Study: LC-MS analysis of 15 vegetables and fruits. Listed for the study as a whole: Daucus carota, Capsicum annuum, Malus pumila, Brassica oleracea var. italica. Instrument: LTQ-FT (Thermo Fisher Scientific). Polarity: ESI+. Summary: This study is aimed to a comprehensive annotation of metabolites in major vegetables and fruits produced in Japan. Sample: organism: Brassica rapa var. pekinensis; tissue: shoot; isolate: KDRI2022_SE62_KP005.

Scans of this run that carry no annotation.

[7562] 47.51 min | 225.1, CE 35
207.0:100

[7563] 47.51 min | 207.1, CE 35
146.9:4 174.9:100 192.0:15

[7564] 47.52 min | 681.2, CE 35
275.3:21 325.1:25 354.4:18 358.4:17 364.0:100 365.1:63 374.9:25 392.8:24 425.4:16 487.2:73 518.5:47 519.2:61 521.9:20 526.7:32 528.9:15 548.3:18 550.3:31 620.7:42 645.2:72 648.0:19 649.0:48 662.7:26

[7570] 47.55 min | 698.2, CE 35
207.0:55 307.0:20 340.9:46 357.4:54 370.3:21 392.7:27 393.3:27 453.2:29 487.3:27 507.5:30 516.8:25 527.1:64 533.7:21 535.2:69 563.5:28 582.5:25 640.4:23 643.9:96 654.3:46 667.1:26 679.2:100 680.3:25

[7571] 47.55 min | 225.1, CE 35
207.0:100

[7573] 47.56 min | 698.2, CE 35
278.0:14 341.5:15 356.4:15 389.4:11 411.8:68 473.0:18 474.4:13 506.6:12 528.0:12 532.1:13 537.5:41 549.5:33 561.0:28 573.2:31 595.5:50 598.4:45 600.4:39 610.3:24 639.2:32 679.8:11 680.5:61 681.5:100

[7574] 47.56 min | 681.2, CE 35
302.7:32 355.0:26 364.1:73 365.0:37 375.3:29 379.1:25 385.2:28 400.8:20 428.0:31 473.2:27 514.4:30 518.3:100 519.3:94 526.1:39 565.1:21 577.4:21 613.6:36 644.3:38 648.9:22 649.5:43 662.4:86 663.1:31

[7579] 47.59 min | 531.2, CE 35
174.9:8 207.0:77 351.0:33 369.0:100

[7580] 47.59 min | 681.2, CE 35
311.0:18 314.2:25 320.2:21 341.2:37 364.1:77 365.1:100 384.2:24 438.2:18 456.1:21 483.1:25 501.0:24 518.3:30 519.0:48 527.0:25 559.3:32 592.5:44 597.9:21 637.5:21 648.0:20 649.3:27 656.3:44 663.4:83

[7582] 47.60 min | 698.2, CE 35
295.0:63 308.2:42 338.2:24 404.7:56 460.5:58 478.3:33 485.9:20 519.3:28 535.0:30 563.2:18 565.1:20 566.5:26 582.4:29 600.6:29 626.6:18 633.1:23 637.4:55 639.4:29 659.3:29 662.1:48 669.5:23 681.5:100

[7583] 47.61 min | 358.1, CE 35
207.0:100 276.1:4 294.0:11 339.9:8 340.7:21

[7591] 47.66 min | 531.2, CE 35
175.0:8 207.0:77 351.1:32 369.1:100
